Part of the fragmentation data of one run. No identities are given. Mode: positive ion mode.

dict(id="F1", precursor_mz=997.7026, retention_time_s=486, peak_list=[
    (89.0589, 1),
    (993.7485, 3),
    (994.7579, 1),
    (997.7017, 100)
])

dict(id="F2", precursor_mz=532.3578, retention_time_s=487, peak_list=[
    (89.0583, 3),
    (133.0852, 5),
    (144.0753, 1),
    (166.0896, 2),
    (177.1095, 2),
    (178.1148, 1),
    (188.1028, 3),
    (210.1158, 2),
    (232.1281, 2),
    (377.2141, 1),
    (395.2271, 2),
    (395.7315, 1),
    (499.3550, 1),
    (521.3651, 2),
    (521.8696, 3),
    (529.8759, 2),
    (530.3881, 2),
    (532.3579, 100)
])

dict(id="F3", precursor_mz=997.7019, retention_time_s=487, peak_list=[
    (177.1109, 1),
    (993.7474, 3),
    (994.7480, 1),
    (995.7048, 1),
    (997.7021, 100)
])

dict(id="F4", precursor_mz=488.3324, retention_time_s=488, peak_list=[
    (85.1019, 1),
    (89.0585, 4),
    (102.0647, 1),
    (124.0817, 1),
    (133.0856, 4),
    (144.0743, 1),
    (155.0989, 1),
    (166.0909, 1),
    (177.1118, 3),
    (199.1246, 2),
    (210.1171, 1),
    (221.1388, 1),
    (233.1152, 1),
    (351.2013, 3),
    (351.7102, 1),
    (477.3470, 2),
    (485.8485, 1),
    (488.3317, 100)
])

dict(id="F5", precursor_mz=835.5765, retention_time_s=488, peak_list=[
    (99.0804, 1),
    (103.0376, 1),
    (117.0896, 2),
    (175.1344, 1),
    (777.5692, 7),
    (778.5743, 3),
    (779.5700, 1),
    (831.0696, 1),
    (831.5722, 4),
    (832.0724, 2),
    (832.5679, 1),
    (832.6186, 1),
    (833.5938, 1),
    (835.5765, 100)
])

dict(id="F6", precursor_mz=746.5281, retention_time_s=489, peak_list=[
    (117.0902, 60),
    (175.1324, 61),
    (186.1245, 97),
    (215.1451, 93),
    (233.1751, 50),
    (244.1661, 92),
    (273.1866, 99),
    (302.2072, 61),
    (331.2224, 37),
    (389.2514, 67),
    (447.2934, 91),
    (505.3323, 75),
    (563.3773, 65),
    (621.4187, 67),
    (679.4603, 54),
    (689.5176, 100),
    (690.5187, 38),
    (737.4967, 60)
])

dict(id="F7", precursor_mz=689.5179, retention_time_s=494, peak_list=[
    (687.5043, 1),
    (689.5174, 100)
])

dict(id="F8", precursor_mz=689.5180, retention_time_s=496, peak_list=[
    (686.5677, 1),
    (689.5182, 100)
])

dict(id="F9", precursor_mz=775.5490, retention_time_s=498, peak_list=[
    (101.0952, 30),
    (117.0900, 72),
    (157.1213, 36),
    (175.1326, 71),
    (186.1228, 95),
    (215.1454, 100),
    (244.1664, 79),
    (273.1867, 84),
    (302.2094, 66),
    (302.7083, 31),
    (331.2239, 42),
    (389.2523, 59),
    (447.2911, 96),
    (505.3330, 85),
    (563.3770, 80),
    (621.4173, 60),
    (679.4591, 65),
    (737.5018, 35)
])

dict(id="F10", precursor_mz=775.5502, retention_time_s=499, peak_list=[
    (99.0797, 55),
    (115.0752, 32),
    (117.0904, 71),
    (175.1325, 54),
    (186.1239, 99),
    (215.1457, 98),
    (233.1741, 55),
    (244.1662, 100),
    (273.1872, 98),
    (302.2077, 60),
    (331.2271, 42),
    (389.2540, 64),
    (447.2920, 86),
    (505.3345, 77),
    (563.3782, 70),
    (621.4188, 66),
    (679.4589, 64),
    (737.5018, 42)
])

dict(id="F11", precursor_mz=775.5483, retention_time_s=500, peak_list=[
    (99.0797, 35),
    (115.0753, 36),
    (117.0895, 93),
    (175.1329, 61),
    (186.1233, 96),
    (215.1460, 94),
    (233.1745, 55),
    (244.1657, 100),
    (273.1864, 84),
    (302.2086, 65),
    (331.2227, 44),
    (389.2523, 60),
    (447.2928, 84),
    (505.3347, 86),
    (563.3761, 72),
    (621.4185, 61),
    (679.4604, 57),
    (737.5045, 54)
])

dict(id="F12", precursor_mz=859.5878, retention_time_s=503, peak_list=[
    (117.0912, 2),
    (157.1219, 1),
    (175.1327, 2),
    (204.1563, 1),
    (233.1760, 2),
    (244.1620, 1),
    (262.1960, 1),
    (291.2179, 1),
    (429.3729, 42),
    (430.3777, 10),
    (431.3784, 2),
    (447.2936, 1),
    (621.4193, 1),
    (665.4471, 1),
    (857.1097, 6),
    (857.5425, 1),
    (857.6128, 6),
    (859.5867, 100)
])

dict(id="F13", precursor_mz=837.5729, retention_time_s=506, peak_list=[
    (117.0899, 3),
    (157.1213, 1),
    (175.1332, 2),
    (219.1590, 1),
    (233.1741, 1),
    (273.1886, 2),
    (302.2075, 1),
    (331.2281, 1),
    (389.2590, 1),
    (447.2960, 1),
    (505.3384, 1),
    (563.3765, 2),
    (621.4189, 1),
    (827.0844, 1),
    (834.5607, 1),
    (835.0953, 6),
    (835.5969, 7),
    (837.5737, 100)
])

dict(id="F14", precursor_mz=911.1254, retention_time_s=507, peak_list=[
    (87.0440, 2),
    (99.0793, 2),
    (101.0954, 2),
    (108.0846, 2),
    (117.0898, 5),
    (118.0937, 3),
    (175.1323, 4),
    (204.1507, 4),
    (233.1748, 6),
    (313.2361, 2),
    (331.2189, 2),
    (679.4624, 3),
    (907.6356, 5),
    (908.1423, 4),
    (908.6513, 13),
    (909.1431, 6),
    (909.6094, 8),
    (911.1210, 100)
])

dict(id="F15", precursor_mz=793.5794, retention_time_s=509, peak_list=[
    (87.0428, 13),
    (99.0797, 25),
    (101.0953, 23),
    (108.0853, 42),
    (115.0738, 25),
    (117.0903, 69),
    (137.1061, 42),
    (157.1216, 31),
    (166.1277, 31),
    (175.1321, 100),
    (195.1506, 21),
    (204.1543, 58),
    (233.1746, 87),
    (262.1960, 48),
    (291.2171, 57),
    (320.2386, 19),
    (349.2580, 22),
    (425.3128, 16)
])

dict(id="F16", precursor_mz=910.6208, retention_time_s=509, peak_list=[
    (99.0819, 1),
    (115.0786, 1),
    (117.0917, 3),
    (133.0852, 1),
    (157.1237, 1),
    (159.1385, 2),
    (173.1159, 1),
    (175.1322, 3),
    (195.1496, 1),
    (233.1766, 2),
    (262.1977, 3),
    (329.1975, 1),
    (505.3354, 1),
    (753.5015, 2),
    (907.6650, 5),
    (908.1403, 7),
    (908.6461, 9),
    (910.6224, 100)
])

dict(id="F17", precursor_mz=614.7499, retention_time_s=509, peak_list=[
    (87.0429, 6),
    (99.0810, 6),
    (108.0846, 10),
    (117.0892, 13),
    (133.0851, 5),
    (137.1068, 10),
    (166.1279, 7),
    (175.1319, 12),
    (186.1218, 10),
    (195.1487, 5),
    (215.1495, 7),
    (233.1735, 8),
    (391.2286, 5),
    (411.3586, 5),
    (449.2761, 6),
    (611.4243, 5),
    (612.4094, 5),
    (614.7437, 100)
])

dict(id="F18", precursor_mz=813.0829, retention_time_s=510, peak_list=[
    (99.0793, 14),
    (117.0887, 26),
    (157.1228, 15),
    (175.1335, 40),
    (233.1754, 24),
    (244.1655, 14),
    (273.1887, 18),
    (302.2088, 25),
    (331.2287, 15),
    (389.2531, 19),
    (447.2973, 22),
    (505.3392, 22),
    (563.3766, 26),
    (621.4169, 27),
    (679.4600, 24),
    (737.4980, 16),
    (805.0768, 14),
    (813.0820, 100)
])

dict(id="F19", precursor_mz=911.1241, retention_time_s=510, peak_list=[
    (87.0450, 1),
    (99.0784, 1),
    (108.0828, 1),
    (115.0753, 2),
    (117.0900, 4),
    (175.1338, 3),
    (233.1755, 1),
    (262.1995, 1),
    (291.2121, 1),
    (447.2932, 1),
    (737.4977, 1),
    (811.5466, 1),
    (907.6654, 5),
    (908.1377, 7),
    (908.6487, 7),
    (909.1478, 5),
    (909.6198, 9),
    (911.1232, 100)
])

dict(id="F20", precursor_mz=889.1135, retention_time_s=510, peak_list=[
    (99.0788, 2),
    (101.0951, 1),
    (115.0742, 2),
    (117.0906, 4),
    (157.1211, 2),
    (166.1261, 2),
    (175.1322, 6),
    (204.1521, 1),
    (233.1769, 5),
    (262.1961, 1),
    (291.2151, 3),
    (320.2339, 1),
    (885.6196, 2),
    (886.1290, 9),
    (886.6279, 9),
    (887.1348, 5),
    (887.6024, 11),
    (889.1096, 100)
])

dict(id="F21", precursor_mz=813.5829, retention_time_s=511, peak_list=[
    (99.0790, 19),
    (117.0905, 36),
    (233.1756, 22),
    (291.2138, 16),
    (387.2330, 16),
    (389.2531, 30),
    (447.2947, 27),
    (505.3314, 54),
    (563.3719, 34),
    (619.3997, 20),
    (621.4139, 35),
    (679.4578, 29),
    (737.5009, 28),
    (793.5239, 16),
    (795.5458, 23),
    (804.5712, 19),
    (812.0701, 20),
    (813.5815, 100)
])

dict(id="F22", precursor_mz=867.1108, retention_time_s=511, peak_list=[
    (99.0799, 24),
    (101.0951, 26),
    (108.0846, 41),
    (115.0740, 48),
    (117.0914, 92),
    (137.1047, 38),
    (159.1390, 23),
    (175.1334, 71),
    (195.1492, 22),
    (233.1749, 70),
    (255.1812, 24),
    (262.1971, 34),
    (291.2158, 38),
    (863.6374, 24),
    (864.1109, 53),
    (864.6218, 78),
    (865.1321, 39),
    (865.5872, 100)
])

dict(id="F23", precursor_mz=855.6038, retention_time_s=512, peak_list=[
    (101.0950, 28),
    (115.0746, 27),
    (117.0901, 40),
    (175.1337, 30),
    (215.1450, 51),
    (244.1651, 29),
    (360.2470, 24),
    (389.2483, 24),
    (447.2946, 28),
    (505.3352, 31),
    (563.3746, 28),
    (621.4158, 27),
    (679.4637, 31),
    (737.5023, 30),
    (851.5709, 100),
    (852.0702, 99),
    (852.5723, 45),
    (853.5779, 22)
])

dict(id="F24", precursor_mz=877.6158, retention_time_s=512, peak_list=[
    (99.0790, 55),
    (101.0955, 41),
    (115.0757, 54),
    (117.0915, 100),
    (157.1206, 41),
    (175.1330, 57),
    (215.1434, 51),
    (230.1509, 36),
    (244.1628, 36),
    (273.1862, 75),
    (302.2092, 60),
    (447.2969, 47),
    (505.3335, 38),
    (563.3754, 36),
    (593.3900, 38),
    (873.5840, 55),
    (874.0861, 75),
    (874.5818, 46)
])

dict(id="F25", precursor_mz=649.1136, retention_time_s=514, peak_list=[
    (87.0424, 73),
    (99.0797, 42),
    (101.0773, 37),
    (108.0859, 97),
    (115.0750, 29),
    (117.0894, 100),
    (137.1045, 50),
    (157.1241, 47),
    (166.1279, 71),
    (175.1301, 74),
    (186.1234, 32),
    (215.1512, 43),
    (233.1762, 59),
    (244.1693, 32),
    (391.2380, 48),
    (447.2882, 25),
    (505.3354, 48),
    (647.4493, 44)
])

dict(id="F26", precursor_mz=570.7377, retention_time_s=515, peak_list=[
    (81.0299, 31),
    (99.0784, 52),
    (101.0785, 28),
    (108.0848, 78),
    (115.0744, 31),
    (117.0918, 91),
    (137.1086, 31),
    (175.1332, 100),
    (186.1232, 32),
    (195.1463, 26),
    (215.1492, 59),
    (233.1743, 47),
    (273.1870, 28),
    (317.1741, 67),
    (389.2545, 30),
    (447.2916, 28),
    (505.3323, 24),
    (563.3811, 31)
])

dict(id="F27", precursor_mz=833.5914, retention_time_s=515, peak_list=[
    (117.0901, 77),
    (175.1323, 67),
    (186.1254, 62),
    (215.1446, 82),
    (233.1756, 49),
    (244.1663, 74),
    (273.1872, 100),
    (302.2076, 76),
    (302.7095, 45),
    (389.2526, 47),
    (447.2970, 52),
    (505.3293, 53),
    (563.3741, 52),
    (621.4196, 49),
    (679.4621, 47),
    (737.5056, 70),
    (795.5454, 47),
    (830.5637, 42)
])

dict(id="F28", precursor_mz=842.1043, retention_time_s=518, peak_list=[
    (99.0789, 30),
    (101.0970, 17),
    (115.0735, 18),
    (117.0894, 58),
    (137.1075, 16),
    (157.1210, 23),
    (159.1369, 16),
    (175.1325, 52),
    (233.1744, 52),
    (244.1656, 15),
    (447.2950, 23),
    (505.3341, 25),
    (563.3756, 16),
    (621.4189, 27),
    (679.4616, 17),
    (737.5015, 21),
    (795.5492, 19),
    (842.1061, 100)
])

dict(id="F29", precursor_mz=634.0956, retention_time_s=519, peak_list=[
    (81.0308, 5),
    (87.0421, 4),
    (99.0781, 8),
    (108.0848, 8),
    (115.0757, 5),
    (117.0890, 7),
    (137.1059, 7),
    (157.1237, 3),
    (166.1286, 6),
    (175.1319, 10),
    (176.7919, 3),
    (215.1506, 3),
    (233.1737, 5),
    (389.2490, 6),
    (447.2917, 6),
    (507.3132, 3),
    (632.4502, 3),
    (634.0901, 100)
])

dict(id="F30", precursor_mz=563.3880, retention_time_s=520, peak_list=[
    (81.0302, 61),
    (108.0860, 34),
    (115.0763, 28),
    (117.0899, 100),
    (137.1060, 46),
    (175.1331, 32),
    (186.1244, 34),
    (215.1460, 29),
    (228.8150, 39),
    (244.1633, 26),
    (247.8279, 38),
    (267.1763, 24),
    (273.1921, 28),
    (389.2517, 31),
    (409.2702, 28),
    (438.2926, 25),
    (453.2206, 24),
    (561.4046, 24)
])

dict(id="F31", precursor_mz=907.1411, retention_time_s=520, peak_list=[
    (117.0899, 72),
    (157.1213, 51),
    (175.1322, 64),
    (186.1255, 39),
    (215.1491, 50),
    (244.1670, 52),
    (273.1855, 71),
    (302.2115, 62),
    (447.2890, 55),
    (563.3779, 62),
    (621.4226, 50),
    (679.4586, 45),
    (709.4695, 42),
    (723.4890, 39),
    (767.5164, 53),
    (902.5995, 46),
    (903.1034, 93),
    (903.6099, 100)
])

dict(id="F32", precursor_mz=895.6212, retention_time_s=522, peak_list=[
    (99.0792, 3),
    (101.0955, 3),
    (115.0747, 4),
    (117.0900, 5),
    (137.1053, 2),
    (157.1210, 4),
    (159.1375, 3),
    (166.1286, 2),
    (175.1322, 8),
    (195.1471, 2),
    (233.1752, 8),
    (262.1972, 2),
    (291.2185, 4),
    (563.3790, 2),
    (892.6255, 2),
    (893.1382, 8),
    (893.6396, 10),
    (895.6151, 100)
])

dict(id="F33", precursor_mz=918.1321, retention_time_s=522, peak_list=[
    (87.0415, 2),
    (99.0797, 1),
    (115.0769, 1),
    (117.0904, 2),
    (157.1228, 1),
    (175.1339, 3),
    (204.1545, 1),
    (233.1736, 2),
    (262.1963, 2),
    (563.3730, 1),
    (844.5696, 2),
    (845.0723, 1),
    (845.5839, 1),
    (915.1435, 5),
    (915.6524, 6),
    (916.1561, 4),
    (916.6217, 9),
    (918.1303, 100)
])

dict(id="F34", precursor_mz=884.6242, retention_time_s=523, peak_list=[
    (99.0797, 31),
    (101.0952, 54),
    (115.0743, 40),
    (117.0896, 66),
    (175.1322, 44),
    (215.1470, 32),
    (244.1657, 44),
    (273.1898, 42),
    (505.3311, 50),
    (563.3795, 53),
    (621.4200, 57),
    (679.4596, 50),
    (723.4864, 32),
    (737.5035, 36),
    (880.5909, 53),
    (881.0931, 95),
    (881.6232, 100),
    (882.6397, 42)
])

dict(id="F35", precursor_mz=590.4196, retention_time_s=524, peak_list=[
    (79.0657, 25),
    (87.0432, 40),
    (99.0789, 76),
    (101.0772, 44),
    (108.0851, 100),
    (115.0769, 30),
    (117.0922, 85),
    (130.0986, 28),
    (137.1055, 51),
    (157.1237, 28),
    (175.1335, 43),
    (186.1218, 32),
    (195.1489, 28),
    (215.1490, 38),
    (233.1755, 43),
    (244.1679, 24),
    (389.2509, 33),
    (447.2928, 40)
])

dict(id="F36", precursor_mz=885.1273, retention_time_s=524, peak_list=[
    (101.0949, 56),
    (117.0897, 100),
    (157.1228, 42),
    (175.1332, 67),
    (186.1248, 64),
    (215.1447, 90),
    (233.1759, 50),
    (244.1661, 86),
    (273.1873, 83),
    (295.1995, 55),
    (302.2091, 80),
    (331.2303, 50),
    (447.2934, 58),
    (563.3787, 43),
    (621.4169, 49),
    (679.4567, 58),
    (737.5072, 41),
    (881.6131, 54)
])

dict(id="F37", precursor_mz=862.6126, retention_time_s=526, peak_list=[
    (117.0899, 71),
    (175.1335, 48),
    (186.1235, 59),
    (215.1440, 59),
    (233.1751, 41),
    (244.1662, 100),
    (273.1860, 93),
    (302.2091, 76),
    (331.2272, 52),
    (447.2956, 63),
    (505.3362, 50),
    (563.3730, 46),
    (621.4214, 60),
    (679.4600, 71),
    (680.4669, 35),
    (737.5002, 38),
    (795.5488, 44),
    (859.0799, 35)
])

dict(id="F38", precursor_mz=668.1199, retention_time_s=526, peak_list=[
    (99.0812, 8),
    (108.0850, 8),
    (115.0745, 8),
    (117.0904, 13),
    (133.0836, 4),
    (137.1060, 4),
    (157.1230, 5),
    (166.1273, 7),
    (175.1324, 7),
    (186.1215, 5),
    (195.1473, 5),
    (233.1752, 5),
    (392.2375, 4),
    (493.2980, 5),
    (505.3420, 6),
    (665.4459, 7),
    (666.4681, 6),
    (668.1128, 100)
])

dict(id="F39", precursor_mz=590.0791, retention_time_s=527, peak_list=[
    (81.0304, 27),
    (87.0449, 22),
    (99.0796, 17),
    (101.0949, 24),
    (108.0854, 100),
    (117.0903, 61),
    (137.1057, 39),
    (157.1255, 21),
    (166.1266, 27),
    (175.1330, 41),
    (186.1214, 37),
    (215.1509, 29),
    (233.1735, 38),
    (389.2509, 19),
    (433.2766, 24),
    (447.2888, 29),
    (505.3286, 20),
    (563.3791, 17)
])

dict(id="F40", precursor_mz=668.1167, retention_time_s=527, peak_list=[
    (87.0453, 3),
    (99.0790, 3),
    (108.0858, 5),
    (115.0766, 5),
    (117.0904, 9),
    (137.1088, 3),
    (175.1348, 6),
    (186.1207, 3),
    (215.1477, 4),
    (224.1698, 4),
    (233.1753, 6),
    (291.2171, 3),
    (389.2497, 4),
    (447.2856, 3),
    (505.3358, 3),
    (563.3719, 3),
    (665.4457, 3),
    (668.1136, 100)
])

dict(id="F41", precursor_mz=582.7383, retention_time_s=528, peak_list=[
    (81.0296, 35),
    (99.0792, 34),
    (108.0853, 62),
    (115.0738, 28),
    (117.0900, 100),
    (137.1060, 60),
    (175.1323, 72),
    (215.1453, 38),
    (233.1750, 50),
    (247.8301, 27),
    (248.1634, 35),
    (267.1774, 23),
    (273.1846, 32),
    (380.2468, 31),
    (389.2540, 34),
    (409.2660, 32),
    (438.2865, 40),
    (447.2899, 37)
])

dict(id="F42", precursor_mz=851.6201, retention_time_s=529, peak_list=[
    (87.0418, 26),
    (99.0799, 24),
    (101.0954, 22),
    (108.0852, 42),
    (115.0743, 27),
    (117.0901, 78),
    (137.1050, 23),
    (157.1214, 46),
    (159.1351, 13),
    (166.1280, 37),
    (175.1327, 79),
    (204.1531, 47),
    (215.1639, 16),
    (233.1756, 100),
    (262.1957, 46),
    (291.2162, 41),
    (320.2400, 14),
    (349.2604, 20)
])

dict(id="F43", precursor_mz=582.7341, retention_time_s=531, peak_list=[
    (99.0795, 37),
    (108.0853, 40),
    (117.0905, 62),
    (157.1191, 34),
    (166.1275, 40),
    (175.1327, 63),
    (186.1245, 58),
    (215.1462, 71),
    (247.8283, 100),
    (267.1756, 37),
    (273.1881, 43),
    (302.2083, 35),
    (389.2516, 52),
    (409.2692, 65),
    (411.3631, 54),
    (438.2850, 41),
    (447.2935, 81),
    (563.3727, 37)
])

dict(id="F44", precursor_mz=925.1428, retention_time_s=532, peak_list=[
    (87.0448, 3),
    (99.0795, 2),
    (101.0940, 3),
    (108.0844, 2),
    (115.0730, 2),
    (117.0893, 9),
    (175.1318, 5),
    (233.1757, 4),
    (291.2150, 5),
    (447.2986, 2),
    (505.3268, 3),
    (872.5950, 3),
    (922.0029, 8),
    (922.1541, 3),
    (922.6580, 4),
    (923.1632, 4),
    (923.6286, 14),
    (925.1395, 100)
])

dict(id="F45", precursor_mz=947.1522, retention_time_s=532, peak_list=[
    (99.0782, 1),
    (108.0855, 1),
    (115.0733, 2),
    (117.0905, 2),
    (157.1213, 1),
    (175.1327, 2),
    (233.1772, 2),
    (447.2902, 2),
    (873.1029, 1),
    (873.6014, 3),
    (874.1011, 4),
    (943.6631, 2),
    (944.0567, 1),
    (944.1710, 3),
    (944.6780, 5),
    (945.1721, 2),
    (945.6437, 9),
    (947.1512, 100)
])

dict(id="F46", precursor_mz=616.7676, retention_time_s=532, peak_list=[
    (99.0791, 22),
    (108.0854, 34),
    (117.0893, 73),
    (137.1062, 36),
    (175.1323, 76),
    (233.1754, 34),
    (245.9371, 34),
    (287.9453, 27),
    (331.9524, 30),
    (393.9698, 30),
    (402.2587, 27),
    (413.9762, 32),
    (455.9899, 30),
    (475.9911, 37),
    (477.9859, 41),
    (540.0017, 100),
    (558.0128, 30),
    (614.4062, 27)
])

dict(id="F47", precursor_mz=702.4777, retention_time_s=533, peak_list=[
    (81.0303, 5),
    (87.0433, 4),
    (99.0801, 5),
    (101.0944, 4),
    (108.0857, 7),
    (115.0746, 6),
    (117.0900, 7),
    (137.1031, 6),
    (166.1305, 6),
    (175.1319, 4),
    (197.1173, 4),
    (233.1771, 4),
    (281.8549, 5),
    (389.2464, 5),
    (699.5007, 7),
    (700.4793, 7),
    (700.8203, 5),
    (702.4707, 100)
])

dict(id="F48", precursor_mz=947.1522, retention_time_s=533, peak_list=[
    (99.0795, 2),
    (159.1407, 1),
    (175.1305, 2),
    (231.1560, 1),
    (233.1701, 2),
    (302.2047, 1),
    (621.4265, 1),
    (825.5538, 1),
    (873.6019, 2),
    (874.1161, 1),
    (902.1219, 1),
    (943.1461, 2),
    (943.6520, 3),
    (944.1731, 4),
    (944.6703, 7),
    (945.1671, 2),
    (945.6488, 9),
    (947.1514, 100)
])

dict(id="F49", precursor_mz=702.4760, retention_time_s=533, peak_list=[
    (87.0429, 4),
    (99.0801, 5),
    (108.0850, 4),
    (115.0762, 4),
    (117.0899, 8),
    (137.1049, 8),
    (157.1237, 4),
    (166.1278, 7),
    (175.1312, 6),
    (233.1764, 8),
    (432.2630, 3),
    (447.2849, 3),
    (698.9865, 3),
    (699.4819, 4),
    (699.5447, 3),
    (700.4850, 5),
    (700.8123, 6),
    (702.4695, 100)
])

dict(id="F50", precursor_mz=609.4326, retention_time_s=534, peak_list=[
    (81.0305, 36),
    (87.0439, 40),
    (99.0791, 40),
    (103.0741, 28),
    (108.0844, 100),
    (115.0745, 52),
    (117.0903, 97),
    (137.1051, 46),
    (157.1212, 36),
    (166.1269, 50),
    (175.1335, 40),
    (186.1231, 31),
    (191.1341, 33),
    (224.1690, 31),
    (244.1687, 27),
    (273.1905, 44),
    (447.3001, 32),
    (505.3383, 29)
])

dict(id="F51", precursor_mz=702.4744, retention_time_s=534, peak_list=[
    (87.0421, 3),
    (99.0802, 7),
    (103.0747, 3),
    (108.0858, 5),
    (115.0745, 6),
    (117.0904, 6),
    (137.1054, 4),
    (157.1194, 5),
    (175.1335, 7),
    (195.1507, 3),
    (233.1763, 4),
    (244.1618, 3),
    (287.1840, 3),
    (389.2487, 4),
    (699.4844, 3),
    (700.4752, 6),
    (700.8189, 6),
    (702.4702, 100)
])

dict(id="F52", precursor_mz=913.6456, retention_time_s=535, peak_list=[
    (115.0735, 62),
    (117.0902, 100),
    (175.1319, 87),
    (244.1654, 93),
    (266.1806, 49),
    (273.1864, 86),
    (302.2073, 49),
    (447.2951, 78),
    (505.3336, 92),
    (563.3788, 49),
    (621.4202, 82),
    (665.4488, 50),
    (679.4598, 70),
    (737.4994, 57),
    (781.5298, 59),
    (909.6117, 84),
    (910.1171, 80),
    (910.6173, 79)
])

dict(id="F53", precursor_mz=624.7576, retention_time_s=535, peak_list=[
    (245.9356, 2),
    (267.9410, 1),
    (269.9358, 1),
    (287.9491, 1),
    (289.9422, 2),
    (290.9278, 1),
    (331.9536, 2),
    (393.9705, 3),
    (413.9759, 2),
    (415.9742, 1),
    (455.9888, 2),
    (475.9926, 2),
    (477.9892, 2),
    (540.0070, 7),
    (558.0154, 3),
    (622.0289, 100),
    (623.0320, 18),
    (624.7567, 10)
])

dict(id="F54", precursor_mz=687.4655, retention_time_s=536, peak_list=[
    (81.0313, 3),
    (108.0860, 4),
    (115.0761, 5),
    (117.0894, 8),
    (137.1059, 5),
    (157.1216, 4),
    (166.1289, 5),
    (175.1308, 8),
    (195.1470, 4),
    (204.1543, 3),
    (215.1468, 3),
    (233.1760, 3),
    (389.2549, 3),
    (447.2976, 3),
    (563.3748, 3),
    (685.5151, 7),
    (685.8124, 5),
    (687.4608, 100)
])

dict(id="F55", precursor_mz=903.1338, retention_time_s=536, peak_list=[
    (108.0860, 3),
    (115.0742, 4),
    (117.0898, 8),
    (157.1201, 3),
    (175.1312, 9),
    (233.1751, 5),
    (262.1970, 3),
    (284.2102, 2),
    (291.2213, 4),
    (407.3015, 2),
    (563.3680, 2),
    (679.4579, 2),
    (899.6391, 3),
    (900.1446, 3),
    (900.6496, 5),
    (901.1499, 5),
    (901.6163, 20),
    (903.1251, 100)
])

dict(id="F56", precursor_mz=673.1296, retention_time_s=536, peak_list=[
    (99.0798, 5),
    (101.0953, 4),
    (108.0878, 8),
    (115.0734, 3),
    (117.0915, 12),
    (137.1064, 6),
    (157.1245, 3),
    (166.1296, 5),
    (175.1308, 5),
    (186.1246, 5),
    (233.1731, 7),
    (282.1851, 3),
    (389.2427, 3),
    (405.2376, 3),
    (447.2951, 4),
    (669.5164, 3),
    (671.4515, 4),
    (673.1204, 100)
])

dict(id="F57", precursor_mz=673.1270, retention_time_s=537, peak_list=[
    (99.0800, 6),
    (101.0953, 4),
    (108.0839, 5),
    (115.0742, 4),
    (117.0903, 7),
    (137.1079, 6),
    (157.1201, 4),
    (166.1277, 4),
    (175.1320, 7),
    (195.1483, 4),
    (233.1746, 6),
    (329.1972, 3),
    (389.2518, 4),
    (491.3164, 3),
    (563.3782, 3),
    (669.5305, 3),
    (671.4727, 4),
    (673.1207, 100)
])

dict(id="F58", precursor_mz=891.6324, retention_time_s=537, peak_list=[
    (101.0956, 49),
    (115.0740, 49),
    (117.0899, 100),
    (157.1226, 48),
    (175.1323, 77),
    (215.1447, 48),
    (233.1724, 56),
    (244.1700, 72),
    (273.1879, 86),
    (302.2073, 76),
    (389.2544, 69),
    (447.2919, 72),
    (505.3349, 84),
    (563.3762, 80),
    (621.4171, 92),
    (679.4652, 72),
    (737.4966, 72),
    (888.1062, 59)
])

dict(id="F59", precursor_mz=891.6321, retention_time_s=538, peak_list=[
    (101.0955, 57),
    (117.0909, 80),
    (175.1331, 64),
    (186.1250, 64),
    (215.1468, 72),
    (244.1655, 61),
    (273.1889, 100),
    (302.2072, 70),
    (360.2475, 53),
    (389.2524, 59),
    (447.2948, 78),
    (505.3376, 51),
    (563.3781, 86),
    (621.4143, 65),
    (679.4603, 83),
    (737.5035, 80),
    (793.5312, 48),
    (795.5428, 53)
])

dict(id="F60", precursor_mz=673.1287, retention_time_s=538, peak_list=[
    (87.0440, 5),
    (99.0798, 5),
    (108.0863, 7),
    (115.0734, 5),
    (117.0901, 6),
    (137.1089, 6),
    (157.1225, 3),
    (175.1353, 6),
    (195.1477, 3),
    (215.1427, 5),
    (233.1729, 4),
    (389.2511, 3),
    (405.2484, 3),
    (433.2780, 3),
    (447.2924, 5),
    (671.1349, 3),
    (671.4752, 2),
    (673.1196, 100)
])

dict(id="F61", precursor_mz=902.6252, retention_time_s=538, peak_list=[
    (99.0778, 1),
    (101.0945, 1),
    (115.0748, 1),
    (117.0900, 3),
    (157.1230, 1),
    (175.1336, 3),
    (204.1525, 1),
    (233.1733, 2),
    (262.1953, 1),
    (273.1870, 1),
    (291.2154, 1),
    (447.3056, 1),
    (679.4581, 1),
    (899.1444, 1),
    (899.6418, 2),
    (900.1472, 7),
    (900.6458, 8),
    (902.6235, 100)
])

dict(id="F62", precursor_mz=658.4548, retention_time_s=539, peak_list=[
    (87.0424, 6),
    (99.0804, 11),
    (108.0847, 13),
    (117.0902, 12),
    (137.1087, 6),
    (157.1206, 6),
    (166.1269, 6),
    (175.1335, 11),
    (186.1231, 5),
    (195.8025, 5),
    (215.1492, 7),
    (233.1746, 9),
    (235.1630, 5),
    (389.2502, 8),
    (447.2989, 5),
    (505.3344, 5),
    (563.3766, 6),
    (658.4470, 100)
])

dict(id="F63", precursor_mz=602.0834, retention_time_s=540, peak_list=[
    (99.0800, 24),
    (108.0855, 19),
    (117.0921, 45),
    (175.1324, 25),
    (186.1229, 29),
    (228.8169, 24),
    (233.1757, 19),
    (247.8282, 36),
    (248.1639, 21),
    (267.1756, 24),
    (380.2449, 25),
    (389.2527, 21),
    (411.3610, 100),
    (412.3632, 27),
    (438.2873, 26),
    (447.2942, 27),
    (467.3091, 20),
    (505.3299, 19)
])

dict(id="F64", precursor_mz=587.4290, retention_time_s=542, peak_list=[
    (87.0430, 34),
    (99.0787, 16),
    (101.0935, 12),
    (108.0855, 100),
    (115.0743, 34),
    (117.0900, 80),
    (137.1084, 27),
    (157.1178, 13),
    (158.1234, 6),
    (166.1288, 20),
    (175.1324, 77),
    (233.1748, 34),
    (289.2001, 7),
    (291.2175, 9),
    (309.2314, 6),
    (367.2644, 15),
    (426.3151, 7),
    (558.0201, 11)
])

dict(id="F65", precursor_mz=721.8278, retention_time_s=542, peak_list=[
    (99.0785, 9),
    (101.0944, 4),
    (108.0863, 6),
    (115.0735, 5),
    (117.0888, 13),
    (157.1194, 4),
    (166.1275, 5),
    (175.1295, 8),
    (195.1468, 6),
    (233.1760, 10),
    (253.1627, 4),
    (679.4465, 4),
    (718.5419, 4),
    (719.4567, 4),
    (719.4917, 4),
    (719.8208, 10),
    (720.1730, 6),
    (721.8216, 100)
])

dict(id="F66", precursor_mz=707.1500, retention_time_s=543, peak_list=[
    (89.0593, 4),
    (99.0788, 6),
    (101.0888, 3),
    (108.0842, 6),
    (115.0748, 3),
    (117.0896, 14),
    (166.1252, 12),
    (175.1317, 12),
    (215.1482, 7),
    (233.1736, 9),
    (272.8449, 5),
    (302.2066, 5),
    (335.2195, 3),
    (433.2808, 4),
    (460.8027, 3),
    (703.4946, 5),
    (705.5007, 22),
    (707.1412, 100)
])

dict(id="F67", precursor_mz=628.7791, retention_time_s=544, peak_list=[
    (81.0300, 32),
    (99.0791, 30),
    (101.0770, 40),
    (108.0847, 89),
    (115.0716, 29),
    (117.0923, 100),
    (137.1064, 39),
    (166.1275, 61),
    (175.1323, 85),
    (186.1222, 31),
    (188.1429, 33),
    (195.8055, 35),
    (215.1454, 49),
    (233.1752, 87),
    (244.1658, 47),
    (447.2906, 30),
    (505.3361, 35),
    (563.3701, 35)
])

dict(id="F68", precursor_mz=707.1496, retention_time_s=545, peak_list=[
    (87.0417, 7),
    (99.0806, 6),
    (101.0968, 5),
    (108.0861, 6),
    (115.0762, 5),
    (117.0900, 13),
    (137.1033, 4),
    (157.1200, 4),
    (166.1288, 5),
    (175.1342, 4),
    (233.1730, 8),
    (389.2601, 4),
    (563.3759, 5),
    (703.4644, 4),
    (703.5025, 4),
    (705.1603, 6),
    (705.5006, 12),
    (707.1431, 100)
])

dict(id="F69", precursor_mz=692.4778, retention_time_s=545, peak_list=[
    (99.0789, 10),
    (101.0955, 4),
    (108.0851, 10),
    (117.0915, 16),
    (137.1070, 4),
    (157.1032, 5),
    (166.1266, 9),
    (175.1311, 9),
    (215.1436, 4),
    (233.1805, 9),
    (253.8520, 4),
    (407.3062, 3),
    (621.4237, 5),
    (679.4554, 4),
    (689.4843, 5),
    (690.4832, 5),
    (690.7895, 4),
    (692.4684, 100)
])

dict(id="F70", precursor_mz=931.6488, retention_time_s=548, peak_list=[
    (99.0788, 3),
    (117.0921, 3),
    (157.1240, 2),
    (175.1323, 5),
    (186.1245, 2),
    (233.1740, 2),
    (291.2184, 2),
    (349.2573, 2),
    (389.2607, 2),
    (505.3405, 2),
    (679.4583, 2),
    (795.5378, 2),
    (928.1464, 2),
    (928.6650, 2),
    (929.1664, 5),
    (929.6647, 6),
    (930.1339, 3),
    (931.6436, 100)
])

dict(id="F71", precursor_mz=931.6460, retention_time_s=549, peak_list=[
    (101.0971, 1),
    (108.0859, 1),
    (117.0896, 3),
    (157.1199, 2),
    (175.1349, 2),
    (233.1743, 4),
    (255.1871, 1),
    (284.2088, 1),
    (291.2167, 2),
    (505.3312, 1),
    (679.4537, 1),
    (737.4933, 2),
    (795.5460, 1),
    (928.1599, 2),
    (928.6645, 2),
    (929.1669, 7),
    (929.6649, 7),
    (931.6434, 100)
])

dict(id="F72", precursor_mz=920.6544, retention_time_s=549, peak_list=[
    (117.0899, 100),
    (157.1214, 46),
    (175.1336, 79),
    (215.1448, 76),
    (244.1658, 55),
    (273.1879, 75),
    (302.2089, 49),
    (331.2283, 59),
    (389.2549, 57),
    (447.2984, 49),
    (505.3400, 64),
    (563.3743, 69),
    (621.4186, 62),
    (679.4615, 73),
    (737.5005, 98),
    (795.5439, 60),
    (853.5795, 56),
    (917.1252, 55)
])

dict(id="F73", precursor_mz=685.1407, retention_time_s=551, peak_list=[
    (81.0304, 44),
    (101.0971, 33),
    (108.0866, 35),
    (117.0918, 63),
    (137.1057, 38),
    (157.1212, 51),
    (175.1314, 100),
    (186.1263, 34),
    (233.1747, 34),
    (389.2490, 36),
    (447.2911, 33),
    (504.3325, 39),
    (628.7660, 74),
    (629.0941, 40),
    (629.4276, 33),
    (682.4523, 46),
    (683.4863, 45),
    (683.5264, 49)
])

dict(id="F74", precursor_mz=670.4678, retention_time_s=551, peak_list=[
    (87.0426, 42),
    (99.0791, 45),
    (108.0849, 30),
    (115.0736, 53),
    (117.0896, 100),
    (137.1072, 29),
    (166.1265, 33),
    (175.1327, 63),
    (233.1741, 53),
    (247.8274, 42),
    (375.2353, 31),
    (395.2508, 32),
    (424.2764, 29),
    (447.2937, 53),
    (453.2888, 26),
    (496.3331, 27),
    (667.7781, 60),
    (668.1155, 48)
])
